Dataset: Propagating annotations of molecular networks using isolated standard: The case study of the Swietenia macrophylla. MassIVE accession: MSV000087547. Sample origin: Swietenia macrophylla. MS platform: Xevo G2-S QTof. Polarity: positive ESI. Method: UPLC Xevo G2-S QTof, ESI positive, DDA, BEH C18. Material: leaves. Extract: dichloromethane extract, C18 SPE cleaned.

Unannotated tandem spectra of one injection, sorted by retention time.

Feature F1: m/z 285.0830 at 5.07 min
93.0555/11 141.0663/11 145.0647/10 153.0673/27 154.0570/29 154.0672/16 156.0790/9 159.0773/13 166.0624/42 166.1148/10 171.8430/14 172.0102/11 181.0724/25 182.0806/40 186.0313/20 197.0206/63 197.0329/67 198.0322/53 199.0315/12 213.0471/100 214.0485/17 226.0682/11

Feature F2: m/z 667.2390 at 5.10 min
447.1414/7 448.1428/4 465.1540/13 466.1624/3 525.1780/4 547.1992/6 565.2012/11 565.2175/5 607.2172/100 608.2205/24 609.2266/4 649.2253/7 667.2344/6

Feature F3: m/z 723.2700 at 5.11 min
211.0710/13 357.1403/8 359.1621/10 371.1293/7 375.1561/11 385.1349/6 385.1496/6 399.1563/6 403.1407/6 403.1554/10 404.1577/6 417.1673/18 421.1607/7 431.1445/12 435.1776/14 445.1609/6 463.1713/15 481.1900/8 567.1995/6 585.2116/100 586.2166/34 587.2107/7

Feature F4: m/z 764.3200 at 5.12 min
253.1230/6 263.1058/6 277.1245/8 279.1330/6 281.1159/21 295.1305/24 296.1355/9 305.1154/13 306.1208/6 313.1454/9 323.1250/100 324.1348/6 337.1429/11 341.1363/13 351.1170/8 353.1382/6 355.1526/26 369.1309/20 403.1540/6 435.1775/6 439.1750/6 453.1906/8

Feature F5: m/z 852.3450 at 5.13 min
195.1049/25 254.1230/17 264.1042/19 267.1299/22 277.1220/28 281.1166/22 295.1295/55 295.1525/19 309.1125/31 321.1076/17 323.1226/100 324.1335/33 337.1454/45 341.1380/27 355.1417/21 355.1550/20 363.1237/26 394.1372/20 433.1141/27 449.1574/22 451.1454/21 471.1987/21

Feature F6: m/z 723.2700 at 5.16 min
403.1501/4 421.1588/3 435.1772/4 463.1760/14 464.1752/4 481.1850/11 585.2126/100 586.2157/25 587.2143/4 603.2250/5 645.2381/5

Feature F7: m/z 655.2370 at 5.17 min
325.1322/16 347.1147/17 347.1305/36 355.1537/23 379.1544/18 389.1402/100 391.1554/25 393.1280/23 394.1287/31 407.1422/16 417.1350/29 421.1596/20 425.1600/22 435.1364/83 435.1562/23 436.1470/15 449.1580/32 467.1646/22 468.1790/15 477.1508/23 495.1644/15 503.1843/16

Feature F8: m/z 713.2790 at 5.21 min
475.1295/1 493.1405/1 511.1647/1 593.2086/1 611.2118/1 613.2214/1 653.2023/1 653.2256/3 654.2280/1 671.2306/1 695.2742/9 696.2841/1 697.2470/1 697.2728/2 713.2798/100

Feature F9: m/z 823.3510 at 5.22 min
511.1621/31 525.1724/32 529.1711/16 543.1884/45 544.1932/22 571.1793/18 585.1967/19 603.2077/58 671.2396/18 685.2517/29 703.2643/22 715.2971/17 729.3171/49 773.3044/100 774.3006/37 781.3372/17 789.3104/21 789.3384/41 790.3419/18 805.3164/19 805.3363/15 806.3373/17

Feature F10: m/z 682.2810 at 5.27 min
449.1917/1 485.2121/1 543.2199/17 544.2248/6 545.2256/1 546.2345/1 581.1974/1 605.2379/5 606.2375/1 621.2375/1 623.2542/2 639.2537/1 641.2346/1 641.2617/4 641.2890/1 642.2595/1 663.2282/1 663.2498/2 664.2485/1 665.2610/3 666.2634/1 682.2854/100

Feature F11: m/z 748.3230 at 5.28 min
443.1258/3 469.1848/4 497.1795/37 498.1651/4 498.1859/5 515.1887/42 516.1945/8 564.2313/4 597.2365/78 598.2349/16 599.2367/4 599.2533/4 629.2184/6 657.2556/6 658.2636/5 713.2513/7 713.2830/81 714.2599/4 714.2875/22 715.2808/8 729.2791/4 748.3191/100

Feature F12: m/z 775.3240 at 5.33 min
655.2366/1 715.2625/1 725.2782/1 739.2977/27 740.3007/8 741.2930/1 757.3077/34 758.3145/8 759.2696/1 759.2925/1 759.3113/1 775.3176/100

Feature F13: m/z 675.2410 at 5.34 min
365.1331/34 383.1468/27 405.1348/15 415.1159/17 419.1473/17 433.1245/36 433.1666/38 461.1544/40 462.1637/12 477.1530/42 479.1694/53 480.1714/21 497.1770/48 519.1595/30 523.1985/64 555.1605/24 573.1758/100 574.1750/40 579.2233/24 615.1837/65 616.1941/14 633.1903/19

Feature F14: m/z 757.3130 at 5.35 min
261.1213/30 277.1188/44 301.1218/30 337.1350/30 353.1204/33 365.1377/50 371.1226/52 373.1432/45 389.1348/77 399.1189/59 417.1348/100 427.1187/35 431.1490/44 435.1374/36 445.1292/62 449.1594/65 463.1411/38 465.1527/35 467.1714/30 477.1521/100 478.1539/45 495.1612/70

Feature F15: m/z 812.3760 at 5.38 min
795.2891/1 812.3732/100

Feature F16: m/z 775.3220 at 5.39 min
433.1638/16 449.1587/32 451.1698/15 459.1396/17 463.1309/21 477.1534/34 493.1475/16 493.1866/17 495.1622/44 497.1783/16 513.1722/16 515.1985/18 537.1790/15 555.1841/35 595.2191/15 597.2386/25 697.2481/17 735.2821/20 739.2962/100 740.2953/36 757.3097/16 759.2915/15

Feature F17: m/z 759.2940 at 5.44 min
741.2782/100 742.2815/25 743.2877/4 759.2883/98

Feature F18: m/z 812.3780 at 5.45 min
471.1951/2 511.1613/1 515.1884/4 519.2254/1 525.1768/1 533.2014/11 534.2079/3 547.2183/16 548.2097/2 548.2285/2 565.2239/3 615.2461/6 629.2430/2 629.2663/2 647.2430/1 647.2799/1 648.2744/1 707.2867/2 777.3323/6 778.3414/2 779.3333/1 812.3737/100

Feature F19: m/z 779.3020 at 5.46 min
305.1158/22 389.1393/18 399.1180/19 405.1317/21 415.1145/40 417.1318/36 419.1083/17 433.1278/98 449.1657/20 451.1376/60 461.1228/84 465.1312/18 465.1545/83 475.1374/40 479.1194/33 479.1378/63 483.1667/21 493.1499/100 511.1494/28 511.1638/44 529.1765/21 779.2932/34

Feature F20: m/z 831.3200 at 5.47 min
317.1159/28 317.1372/28 323.1224/90 329.0991/33 335.1238/30 337.1432/35 341.1213/35 359.1321/38 373.1432/62 379.1585/28 383.1439/90 391.1520/100 399.1407/30 401.1379/37 419.1464/42 433.1605/46 437.1577/31 513.1993/30 611.2314/37 655.2199/32 741.2368/37 741.2556/28

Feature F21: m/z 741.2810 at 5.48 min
206.1062/27 216.0867/28 235.1120/50 249.0880/31 253.1225/32 259.1126/37 265.1247/27 270.0961/32 275.1040/28 277.1202/100 278.1282/35 279.1022/29 286.1038/31 287.1038/38 291.0960/26 305.1130/42 325.1158/26 327.1044/32 341.1159/47 359.1266/35 405.1286/35 433.1273/53

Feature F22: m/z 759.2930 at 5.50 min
741.2781/100 742.2811/24 743.2795/3 759.2890/80

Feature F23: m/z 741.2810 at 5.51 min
433.1246/7 461.1214/29 462.1246/7 465.1530/28 466.1589/4 475.1374/16 476.1383/4 479.1327/15 480.1356/4 493.1484/100 494.1499/18 511.1580/30 512.1597/8 525.1760/5 529.1728/7 553.1694/18 571.1827/17 593.1873/4 593.2066/5 653.2206/5 723.2655/4 741.2770/26

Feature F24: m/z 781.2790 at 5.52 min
305.1136/15 387.1159/19 405.1314/18 415.1189/35 433.1273/100 443.1144/24 447.1439/19 451.1358/35 461.1209/80 462.1249/17 465.1541/65 466.1565/18 469.1504/16 475.1382/40 479.1308/90 480.1361/20 493.1478/87 494.1444/27 511.1630/42 529.1646/27 693.2211/15 781.2698/96

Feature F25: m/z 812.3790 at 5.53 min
309.1469/38 321.1458/32 331.1271/28 375.1558/42 395.1476/27 401.1952/46 413.1622/28 415.1782/26 423.1426/33 441.1502/71 455.1540/32 455.1720/69 465.1622/25 471.2002/30 471.2114/27 473.1801/100 483.1760/29 487.1886/33 497.1747/42 501.2163/26 515.1893/51 533.2025/40

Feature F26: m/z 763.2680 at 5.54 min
207.1186/31 225.0847/32 249.1267/69 253.1172/38 259.1050/29 262.0934/35 273.0857/38 277.1197/100 278.1228/45 284.1216/33 291.1363/30 295.0899/28 299.0989/65 301.1129/34 302.1284/35 304.1077/32 305.1190/41 315.1009/27 331.1300/44 341.1118/28 357.1014/29 389.1342/54

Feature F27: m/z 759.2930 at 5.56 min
741.2780/94 742.2804/21 743.2892/5 759.2878/100

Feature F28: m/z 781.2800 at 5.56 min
365.1370/10 461.1219/32 465.1535/18 475.1340/17 479.1285/28 479.1453/9 483.1660/10 493.1476/100 494.1507/18 511.1583/81 512.1655/11 529.1628/15 553.1708/23 571.1769/16 615.1919/15 633.1935/21 634.1859/9 675.2128/11 703.2379/33 703.2582/11 763.2651/51 764.2661/27

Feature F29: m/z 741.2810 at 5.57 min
305.1155/38 319.0923/21 359.1275/36 365.1427/30 383.1375/38 383.1503/23 387.1155/34 389.1270/24 415.1228/22 429.1308/27 433.1236/93 461.1142/56 461.1288/58 465.1542/100 466.1534/34 475.1402/37 479.1287/44 483.1700/22 491.1718/24 510.1767/21 511.1566/32 529.1776/35

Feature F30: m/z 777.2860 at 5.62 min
699.2448/1 699.2675/1 759.2704/19 760.2737/6 761.2772/1 777.2798/100

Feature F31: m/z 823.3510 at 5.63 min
511.1568/25 525.1693/25 529.1757/19 543.1826/25 571.1849/27 603.2051/29 611.2043/19 643.2401/19 671.2384/25 672.2469/14 673.2542/15 687.2681/20 703.2601/21 755.2930/36 756.2953/21 773.3039/100 774.3073/35 787.2895/19 787.3137/27 789.2971/26 805.3299/60 806.3417/18

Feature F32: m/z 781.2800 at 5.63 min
337.1429/33 355.1571/17 365.1315/16 415.1191/29 419.1400/16 423.1479/13 432.1523/18 433.1187/13 447.1418/33 461.1238/36 465.1523/25 466.1530/24 475.1212/14 479.1339/13 483.1660/20 493.1327/18 493.1490/41 493.1722/13 511.1628/17 512.1613/13 721.2510/14 781.2749/100

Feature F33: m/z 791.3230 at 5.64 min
265.1187/27 337.1427/29 343.1291/39 345.1139/37 347.1287/30 349.1433/27 377.1298/53 381.1341/34 389.1351/32 391.1180/42 415.1161/25 419.1068/37 421.1192/26 423.1404/35 433.1287/53 451.1226/40 451.1391/48 461.1218/47 469.1488/59 479.1328/91 493.1494/32 497.1429/100

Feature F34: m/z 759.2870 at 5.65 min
199.0719/37 223.1092/32 235.1086/44 249.1261/35 250.1320/32 251.1066/35 259.1059/78 261.0835/29 263.1030/85 275.1044/64 277.1211/100 290.0778/34 293.1157/33 295.1271/55 301.1236/59 305.1174/38 313.1240/38 317.1109/36 323.1223/37 325.1131/48 331.1245/52 349.1368/36

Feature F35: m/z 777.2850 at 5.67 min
677.2186/1 699.2441/1 759.2687/18 760.2738/6 761.2774/2 777.2794/100

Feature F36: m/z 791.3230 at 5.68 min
449.1252/7 450.1266/8 451.1359/5 479.1319/16 493.1490/19 497.1449/17 498.1476/5 511.1586/26 529.1685/19 571.1735/6 572.1823/5 579.1902/6 593.2045/5 611.2132/20 612.2167/6 653.2282/6 671.2360/12 672.2375/6 690.2512/5 773.3043/100 774.3063/29 775.3162/5

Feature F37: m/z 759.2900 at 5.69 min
313.1417/21 323.1283/18 331.0936/18 337.1416/37 353.1330/19 371.1254/16 381.1330/21 383.1517/23 433.1257/32 447.1438/23 461.1208/27 465.1536/35 469.1488/19 475.1453/19 479.1336/26 483.1627/21 493.1492/100 494.1540/20 511.1508/28 511.1684/22 512.1602/28 529.1628/32

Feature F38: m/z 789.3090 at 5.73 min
669.2264/1 771.2897/29 772.2924/6 773.3022/11 774.3047/1 789.3031/100

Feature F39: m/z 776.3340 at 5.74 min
381.1236/5 451.1727/7 465.1601/5 479.1727/12 497.1807/23 503.1766/4 521.1837/4 579.2309/11 580.2164/5 597.2333/100 598.2325/23 599.2388/4 613.2399/5 639.2477/6 677.2275/5 699.2457/6 700.2537/4 739.2972/6 759.2645/6 759.2839/6 760.2502/6 761.2722/4

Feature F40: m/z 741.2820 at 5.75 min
277.1237/84 361.1424/62 365.1318/68 381.1397/65 383.1512/99 391.1089/66 392.1504/59 415.1074/67 415.1750/79 431.1461/68 433.1246/89 435.1773/62 449.1497/66 453.1897/77 461.1248/82 465.1528/100 481.1895/76 493.1569/71 511.1598/98 549.2366/67 585.1952/64 603.2079/81

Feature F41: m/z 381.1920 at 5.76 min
144.0581/6 155.0820/7 161.0141/100 162.0136/7 162.0204/5 165.0692/4 169.0948/4 176.0163/6 189.8502/4 194.0617/6 194.0761/6 194.0831/20 195.0896/30 198.0307/6 208.1102/4 220.0820/4 227.0589/4 237.0504/11 249.1284/4 254.0727/7 266.1071/4 325.1456/4

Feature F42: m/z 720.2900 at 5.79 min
701.2566/1 701.2791/1 703.2600/15 704.2590/3 705.2629/1 720.2881/100

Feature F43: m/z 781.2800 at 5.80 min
433.1304/11 443.1148/19 447.1424/7 451.1428/9 461.1218/37 462.1126/11 462.1282/13 465.1523/21 475.1360/17 479.1317/13 483.1666/12 493.1480/100 494.1529/22 511.1581/71 512.1622/13 553.1737/8 571.1768/12 615.1839/19 763.2504/21 763.2702/17 764.2714/26 781.2786/14

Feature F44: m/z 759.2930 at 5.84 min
741.2783/81 742.2798/18 743.2794/4 759.2880/100

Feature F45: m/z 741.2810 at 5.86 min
443.1124/7 447.1369/8 449.1546/6 451.1361/11 461.1206/67 462.1210/15 465.1506/23 475.1374/19 479.1292/19 493.1491/100 494.1507/16 495.1646/7 511.1531/30 512.1597/8 535.1564/7 553.1755/9 561.1691/12 571.1773/10 593.2062/11 623.2146/6 653.2253/9 741.2921/17

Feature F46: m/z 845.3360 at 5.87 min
105.0263/28 343.1363/25 349.1320/23 405.1286/23 433.1205/24 435.1418/26 437.1501/26 451.1370/46 465.1573/31 469.1469/40 483.1707/31 493.1480/49 494.1458/32 511.1573/100 512.1586/25 529.1768/38 543.1905/34 571.1821/24 615.1927/31 633.2040/43 651.1991/30 675.2068/42

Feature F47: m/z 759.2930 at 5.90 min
698.2534/3 741.2776/68 742.2810/16 743.2864/2 759.2881/100

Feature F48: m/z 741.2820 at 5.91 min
433.1294/18 461.1215/64 462.1285/26 465.1552/31 466.1649/13 475.1328/37 479.1326/26 480.1341/14 483.1651/13 493.1481/100 494.1510/39 511.1573/40 511.1782/11 512.1620/14 561.1733/11 571.1829/17 593.1966/27 601.2267/13 609.1940/12 653.2272/14 654.2203/13 741.2787/74

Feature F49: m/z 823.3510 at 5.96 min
773.3037/30 774.3074/8 775.3088/1 791.3182/2 792.3216/1 805.3304/6 806.3394/2 823.3416/100

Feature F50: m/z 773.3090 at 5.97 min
465.1529/20 466.1563/19 479.1295/35 493.1476/69 494.1497/28 511.1617/73 529.1699/23 553.1713/15 571.1807/19 593.2066/38 595.2137/14 611.2114/75 612.2288/16 653.2261/72 671.2322/100 672.2381/35 689.2432/16 695.2789/16 713.2772/14 755.2905/84 756.3087/30 773.3013/92

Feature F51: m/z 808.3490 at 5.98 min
355.1514/18 431.1449/14 433.1268/19 447.1393/19 451.1318/18 465.1512/44 483.1607/16 493.1471/100 494.1429/19 511.1578/91 511.1741/21 512.1618/22 529.1702/57 571.1788/15 611.2138/95 612.2148/33 613.2216/19 695.2734/41 696.2751/18 713.2878/17 755.2874/31 756.2809/13

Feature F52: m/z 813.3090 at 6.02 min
693.2214/1 711.2256/1 795.2897/32 796.2922/9 797.2971/2 813.3001/100

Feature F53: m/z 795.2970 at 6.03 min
465.1557/30 479.1300/23 493.1494/85 494.1520/27 511.1592/62 512.1590/20 529.1699/29 601.1778/35 615.1896/45 616.1818/19 633.2028/81 675.2064/54 676.2076/25 693.2204/100 694.2169/31 703.2280/18 703.2444/36 711.2296/26 717.2595/31 777.2778/64 778.2881/24 795.2861/99

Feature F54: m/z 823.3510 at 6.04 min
265.0855/33 343.1343/40 377.1909/29 383.1415/36 433.1706/33 451.1322/37 461.1563/33 465.1521/33 469.1420/28 479.1298/42 480.1700/44 483.1680/30 493.1435/78 494.1428/32 511.1579/100 512.1694/28 529.1619/31 539.2010/46 583.2006/50 671.2318/45 755.2896/37 781.3273/37

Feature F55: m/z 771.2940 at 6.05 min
249.1227/22 277.1236/28 283.1026/19 285.1246/19 291.1028/16 319.1204/17 323.1235/41 325.1203/21 329.1103/17 335.1269/16 337.1389/25 359.1197/17 363.1222/20 369.1051/16 387.1238/24 405.1258/24 415.1173/28 423.1431/32 433.1253/100 434.1297/28 465.1537/25 466.1621/16

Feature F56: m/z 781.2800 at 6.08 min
679.2390/1 703.2405/43 704.2442/10 721.2500/7 722.2552/2 781.2734/100

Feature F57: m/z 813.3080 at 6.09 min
407.1454/9 479.1348/28 493.1518/38 497.1447/15 511.1588/58 529.1708/46 530.1799/11 571.1810/13 589.1921/12 601.1718/24 615.1884/13 633.1960/25 635.2115/11 675.2103/28 676.2208/9 693.2172/70 694.2257/18 711.2303/28 777.2830/9 795.2893/100 796.2969/24 813.3143/21

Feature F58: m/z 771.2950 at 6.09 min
371.1275/16 383.1430/24 405.1325/23 409.1634/17 415.1185/19 425.1552/16 433.1235/40 447.1430/16 451.1411/33 452.1404/17 461.1208/88 465.1543/84 466.1671/18 467.1536/16 469.1447/24 479.1317/80 480.1373/16 493.1497/100 494.1595/23 511.1601/57 529.1656/22 571.1935/22

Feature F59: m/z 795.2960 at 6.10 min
281.1131/26 305.1147/38 313.1078/29 323.1212/26 323.1315/27 327.1324/31 337.1321/26 337.1442/40 345.1499/45 347.1299/33 359.1245/100 373.1354/52 383.1328/26 387.1216/52 391.1470/36 415.1601/42 419.1501/51 433.1266/30 433.1662/54 679.2626/35 766.2659/26 795.2911/39

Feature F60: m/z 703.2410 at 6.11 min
105.0326/37 207.1168/52 221.1289/39 233.1290/70 235.1098/83 259.1130/41 261.1266/45 263.1057/56 270.1059/44 272.1167/87 277.1163/64 285.1244/60 286.1334/52 287.1019/38 287.1382/40 297.1246/64 299.1450/37 302.1301/35 303.1282/42 312.1127/36 313.1219/100 317.1132/52
